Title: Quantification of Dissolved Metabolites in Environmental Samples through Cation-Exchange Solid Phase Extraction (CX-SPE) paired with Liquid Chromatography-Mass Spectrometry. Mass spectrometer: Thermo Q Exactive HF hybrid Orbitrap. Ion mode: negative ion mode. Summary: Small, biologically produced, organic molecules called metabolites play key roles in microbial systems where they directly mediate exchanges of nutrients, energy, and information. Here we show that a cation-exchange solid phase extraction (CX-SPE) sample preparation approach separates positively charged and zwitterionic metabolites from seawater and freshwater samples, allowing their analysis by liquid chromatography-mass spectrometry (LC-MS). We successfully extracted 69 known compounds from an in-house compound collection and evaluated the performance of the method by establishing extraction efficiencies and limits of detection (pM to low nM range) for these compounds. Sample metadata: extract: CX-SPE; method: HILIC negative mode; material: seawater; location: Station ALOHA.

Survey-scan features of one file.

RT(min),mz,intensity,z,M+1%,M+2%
5.88,293.177,1.0e5,-,-,-
5.90,168.495,1.5e5,2,22,-
5.90,122.035,9.6e4,-,-,-
5.90,191.511,8.5e4,-,-,-
5.90,411.091,5.8e4,-,-,-
5.90,225.077,4.9e4,-,-,-
5.91,229.063,6.9e4,-,-,-
5.91,195.491,5.8e4,-,-,-
5.91,260.130,5.7e4,-,-,-
5.93,79.956,3.0e5,-,-,-
5.93,146.500,7.0e4,-,-,-
5.94,104.024,5.0e4,-,-,-
5.96,61.027,6.3e4,-,-,-
5.96,188.986,5.9e4,-,-,-
5.96,69.008,5.3e4,-,-,-
5.97,153.981,1.5e5,-,-,-
5.97,171.004,5.1e4,-,-,-
5.99,191.009,3.3e5,-,-,-
5.99,167.002,1.0e5,-,-,-
5.99,152.046,5.5e4,-,-,-
5.99,197.999,5.4e4,-,-,-
5.99,233.155,5.0e4,-,-,-
6.01,79.956,3.2e5,-,-,-
6.01,61.115,1.2e5,-,-,-
6.01,94.991,1.1e5,-,-,-
6.01,212.130,5.0e4,-,-,-
6.02,61.003,9.8e4,-,-,-
6.02,91.039,5.8e4,-,-,-
6.05,226.018,1.6e5,-,-,-
6.07,235.122,1.1e5,-,-,-
6.07,120.045,9.5e4,-,-,-
6.07,133.065,6.6e4,-,-,-
6.07,221.155,5.9e4,-,-,-
6.08,164.035,4.1e5,-,-,-
6.08,139.058,3.7e5,-,-,-
6.08,188.004,1.1e5,-,-,-
6.08,205.007,8.0e4,-,-,-
6.08,166.957,6.2e4,-,-,-
6.08,168.030,5.0e4,-,-,-
6.12,167.053,1.3e5,-,-,-
6.13,137.024,5.8e4,-,-,-
6.18,90.009,2.0e5,-,-,-
6.18,122.035,2.0e5,-,-,-
6.18,199.007,1.9e5,-,-,-
6.18,124.051,1.8e5,-,-,-
6.18,116.024,1.2e5,-,-,-
6.18,162.078,1.0e5,-,-,-
6.18,89.013,9.5e4,-,-,-
6.18,134.072,9.5e4,-,-,-
6.18,188.057,5.0e4,-,-,-
6.18,156.056,4.8e4,-,-,-
6.20,227.152,5.1e4,-,-,-
6.21,212.877,5.2e4,-,-,-
6.23,115.003,6.2e4,-,-,-
6.24,158.126,4.9e4,-,-,-
6.26,152.071,5.7e4,-,-,-
6.28,199.987,3.8e5,-,-,-
6.28,272.019,1.4e5,-,-,-
6.28,185.045,7.5e4,-,-,-
6.28,109.051,7.3e4,-,-,-
6.28,107.060,7.2e4,-,-,-
6.28,104.024,7.0e4,-,-,-
6.29,79.956,3.1e5,-,-,-
6.29,215.129,7.2e4,-,-,-
6.29,61.027,6.5e4,-,-,-
6.29,61.004,5.6e4,-,-,-
6.29,188.939,5.5e4,-,-,-
6.31,61.001,2.1e5,-,-,-
6.31,124.051,1.9e5,-,-,-
6.32,121.051,2.8e5,-,-,-
6.32,155.946,5.6e4,-,-,-
6.34,114.935,4.2e5,-,-,-
6.34,173.002,6.8e4,-,-,-
6.34,117.928,4.8e4,-,-,-
6.37,121.051,3.1e5,-,-,-
6.37,223.018,2.4e5,-,-,-
6.37,254.013,2.2e5,1,16,-
6.37,66.009,1.9e5,-,-,-
6.37,122.035,1.5e5,-,-,-
6.37,125.035,9.5e4,-,-,-
6.37,108.019,8.8e4,-,-,-
6.37,69.008,8.0e4,-,-,-
6.37,76.987,7.3e4,-,-,-
6.37,214.018,5.4e4,-,-,-
6.37,194.940,5.2e4,-,-,-
6.37,139.051,5.1e4,-,-,-
6.42,286.913,7.5e4,-,-,-
6.45,193.050,3.5e5,-,-,-
6.45,136.051,2.3e5,-,-,-
6.45,312.012,6.3e4,-,-,-
6.47,122.035,1.5e5,-,-,-
6.48,90.009,1.4e5,-,-,-
6.48,183.983,8.8e4,-,-,-
6.50,101.060,1.9e5,-,-,-
6.50,232.925,1.1e5,-,-,-
6.52,149.060,1.3e5,-,-,-
6.53,174.954,7.2e4,-,-,-
6.55,355.099,1.5e5,-,-,-
6.55,173.957,1.1e5,-,-,-
6.55,248.055,1.1e5,-,-,-
